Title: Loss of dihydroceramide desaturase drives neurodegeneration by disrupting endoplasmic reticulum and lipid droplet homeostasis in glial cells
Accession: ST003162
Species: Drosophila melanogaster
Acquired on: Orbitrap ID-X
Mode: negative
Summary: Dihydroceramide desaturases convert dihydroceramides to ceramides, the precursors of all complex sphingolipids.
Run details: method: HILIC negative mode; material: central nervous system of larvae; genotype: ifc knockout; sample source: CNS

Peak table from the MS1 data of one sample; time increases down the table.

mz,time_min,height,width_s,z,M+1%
133.087,1.82,4.4e3,5,-,-
111.009,1.82,4.3e3,9,-,-
186.042,1.82,4.2e3,7,-,-
142.051,1.82,4.0e3,20,-,-
165.030,1.82,4.0e3,29,-,-
117.055,1.82,3.9e3,9,-,-
155.046,1.82,3.7e3,11,-,-
164.046,1.82,3.6e3,27,-,-
96.960,1.82,3.3e3,29,-,-
97.066,1.82,3.2e3,16,-,-
203.092,1.82,3.2e3,16,-,-
89.043,1.82,3.1e3,12,-,-
110.036,1.82,3.0e3,23,-,-
165.067,1.82,2.6e3,47,-,-
173.082,1.82,2.5e3,25,-,-
175.061,1.82,2.3e3,14,-,-
154.062,1.82,2.2e3,18,-,-
131.090,1.82,2.1e3,23,-,-
820.576,1.82,2.1e3,18,-,-
146.024,1.82,2.0e3,29,-,-
271.119,1.82,2.0e3,74,-,-
160.040,1.82,1.8e3,11,-,-
76.970,1.84,2.4e4,16,-,-
191.020,1.84,2.2e4,7,-,-
113.035,1.84,1.8e4,149,-,-
357.089,1.84,1.6e4,7,1,7
90.027,1.84,1.2e4,9,-,-
82.030,1.84,1.1e4,67,-,-
173.495,1.84,7.8e3,32,-,-
114.019,1.84,6.6e3,16,-,-
148.040,1.84,6.4e3,12,-,-
171.102,1.84,5.1e3,9,-,-
103.039,1.84,5.0e3,38,-,-
115.076,1.84,4.8e3,7,-,-
171.139,1.84,4.7e3,14,-,-
79.030,1.84,3.7e3,18,-,-
126.031,1.84,3.2e3,14,-,-
158.082,1.84,2.9e3,12,-,-
111.056,1.84,2.8e3,20,-,-
189.077,1.84,2.5e3,18,-,-
118.030,1.84,2.4e3,43,-,-
91.040,1.84,2.1e3,18,-,-
136.943,1.87,9.4e3,18,-,-
143.107,1.87,5.7e3,12,-,-
172.958,1.87,5.4e3,12,-,-
96.985,1.87,4.0e3,34,-,-
93.019,1.87,3.9e3,14,-,-
154.025,1.87,3.5e3,12,-,-
100.985,1.87,3.5e3,9,-,-
112.040,1.87,3.1e3,14,-,-
336.327,1.87,2.9e3,51,-,-
86.025,1.87,2.8e3,36,-,-
185.082,1.87,2.3e3,12,-,-
241.108,1.87,2.1e3,68,-,-
169.087,1.87,1.9e3,43,-,-
380.905,1.87,1.8e3,22,-,-
324.195,1.90,1.8e4,11,1,16
157.123,1.90,1.5e4,67,1,13
147.030,1.90,8.0e3,25,-,-
171.139,1.90,7.5e3,22,-,-
339.123,1.90,6.2e3,24,-,-
132.929,1.90,6.2e3,13,-,-
129.037,1.90,5.5e3,22,-,-
169.098,1.90,5.3e3,18,-,-
145.050,1.90,4.4e3,32,-,-
150.017,1.90,4.2e3,22,-,-
127.051,1.90,4.0e3,32,-,-
279.060,1.90,3.8e3,11,-,-
164.071,1.90,3.0e3,20,-,-
195.906,1.90,2.9e3,11,-,-
159.066,1.90,2.8e3,25,-,-
227.961,1.90,2.8e3,9,-,-
117.030,1.90,2.7e3,16,-,-
257.078,1.90,2.4e3,9,-,-
83.024,1.93,1.5e4,20,-,-
99.019,1.93,9.3e3,55,-,-
143.035,1.93,7.0e3,64,-,-
110.025,1.93,6.0e3,15,-,-
76.969,1.93,5.4e3,21,-,-
118.051,1.93,5.3e3,13,-,-
237.092,1.93,5.1e3,21,-,-
302.001,1.93,4.7e3,14,-,-
135.045,1.93,4.3e3,67,-,-
81.046,1.93,3.7e3,18,-,-
327.997,1.93,2.8e3,9,-,-
154.087,1.93,2.6e3,38,-,-
243.124,1.93,1.8e3,73,-,-
96.977,1.96,1.4e4,69,-,-
150.987,1.96,8.1e3,9,-,-
152.968,1.96,5.6e3,5,-,-
101.024,1.96,5.5e3,13,-,-
92.021,1.96,5.1e3,14,-,-
125.035,1.96,4.1e3,18,-,-
171.102,1.96,4.1e3,9,-,-
102.020,1.96,3.8e3,9,-,-
111.056,1.96,3.2e3,16,-,-
157.087,1.96,3.0e3,33,-,-
129.032,1.96,2.4e3,7,-,-
122.024,1.96,2.2e3,14,-,-
185.118,1.96,1.9e3,82,-,-
